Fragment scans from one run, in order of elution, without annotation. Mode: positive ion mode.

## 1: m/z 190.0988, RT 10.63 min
52.0094|5;56.9651|100;57.0702|40;71.9517|8;74.9995|16;106.9047|9;108.9044|29;122.1348|8

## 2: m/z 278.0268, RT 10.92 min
56.9651|100;73.9913|6;213.9837|3;231.9950|56;236.0718|12;250.0056|55;255.0110|15;273.0215|8

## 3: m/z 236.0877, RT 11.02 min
56.9651|100;57.0703|3;67.0542|3;73.9915|14;107.0855|6;109.1009|3;135.0804|5;140.8236|3;169.0512|3;196.1700|7;227.2551|3;231.9947|22

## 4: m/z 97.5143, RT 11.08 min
55.9347|12;56.9651|100;72.9372|14;90.9478|6

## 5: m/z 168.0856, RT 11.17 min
53.0025|3;55.0546|3;56.9651|100;57.0702|23;71.9519|9;73.9914|6;84.9597|57;91.9234|4;102.9703|18;120.9808|12

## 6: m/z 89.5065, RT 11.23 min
54.9377|6;55.9347|100;56.9651|82;57.9351|12;67.9173|5;72.9372|87;87.0042|6

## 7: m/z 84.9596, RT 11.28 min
53.0026|18;56.9651|100;71.9519|6;84.9597|30

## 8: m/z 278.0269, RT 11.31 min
56.9651|100;73.9914|4;101.9323|3;231.9951|48;236.0709|18;250.0060|60;255.0112|11;273.0219|8

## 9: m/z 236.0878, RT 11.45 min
56.9651|100;57.0703|5;67.9650|3;73.9914|7;107.0856|5;135.0804|5;196.1696|5;231.9954|28

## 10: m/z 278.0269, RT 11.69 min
56.9651|100;73.9915|8;231.9946|49;236.0713|12;250.0058|65;255.0108|7;273.0207|3

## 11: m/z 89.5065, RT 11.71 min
55.9347|90;56.9651|100;57.9351|12;68.0711|4;72.9371|77;74.9362|5

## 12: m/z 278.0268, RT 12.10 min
55.9347|3;56.9651|100;73.9914|9;149.0233|4;172.9523|11;213.9833|3;231.9952|52;236.0714|22;237.0758|4;250.0056|65;255.0114|8;273.0212|9

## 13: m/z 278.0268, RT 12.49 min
56.9651|100;67.0543|10;73.9913|4;81.0697|5;95.0857|4;231.9947|51;232.9987|3;236.0714|26;250.0055|67;255.0108|12;273.0220|9

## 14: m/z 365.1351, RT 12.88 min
57.0701|3;73.9116|2;128.0282|2;184.0733|14;311.1285|2;317.2658|2;365.1359|100

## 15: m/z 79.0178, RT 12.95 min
51.0233|8;53.0025|100;53.0388|6;53.9978|4;54.5008|4;55.0181|10;56.9651|16;61.0110|7;63.9979|47;79.0212|43

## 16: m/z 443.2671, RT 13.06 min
56.9651|100;71.9520|14;126.0415|3;131.0014|4;323.2246|4;341.2362|47;359.2457|19;397.2632|4;443.2673|57

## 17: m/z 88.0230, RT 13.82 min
52.9789|17;53.9393|17;54.9379|30;56.9651|13;63.0897|14;65.9606|13;70.0653|100;70.9416|19;71.9403|61;72.9981|17;88.0213|21

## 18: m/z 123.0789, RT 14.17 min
50.0155|4;56.9651|100;79.0178|20;88.0229|24;95.0491|5

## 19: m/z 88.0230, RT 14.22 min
70.0652|100;71.9402|21;88.0215|14

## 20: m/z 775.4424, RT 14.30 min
86.0963|11;125.0001|9;159.0089|10;184.0733|26;313.1811|7;399.2174|100;400.2216|11

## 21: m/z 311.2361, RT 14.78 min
51.0232|9;53.0388|10;54.0571|7;55.0546|42;57.0702|14;65.0389|37;67.0543|19;69.0699|17;79.0544|12;81.0697|38;83.0853|11;91.0542|34;93.0699|11;95.0492|19;109.1013|17;115.0544|40;125.9248|7;128.0618|36;129.0698|15;132.9404|8;133.1004|8;141.0693|19;149.1494|8;157.1016|9;159.0811|11;160.1749|9;169.1027|9;171.1176|9;185.1327|10;203.1797|9;267.2114|13;293.2258|49;311.2345|100

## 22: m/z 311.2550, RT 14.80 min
53.0389|6;55.0546|11;57.0702|7;67.0543|11;69.0701|9;71.0855|6;81.0698|9;91.0540|8;97.1015|6;311.2592|100

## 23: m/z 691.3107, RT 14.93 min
55.0544|2;83.0487|3;125.0000|4;184.0737|16;235.9549|3;286.8975|3;302.7600|2;311.1086|2;451.2659|2;691.3124|100

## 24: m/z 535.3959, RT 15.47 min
59.5767|3;80.1639|3;80.4450|3;80.7067|3;339.2505|100;340.2532|8;535.3979|89

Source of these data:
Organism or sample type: Homo sapiens
Acquired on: Q Exactive
Run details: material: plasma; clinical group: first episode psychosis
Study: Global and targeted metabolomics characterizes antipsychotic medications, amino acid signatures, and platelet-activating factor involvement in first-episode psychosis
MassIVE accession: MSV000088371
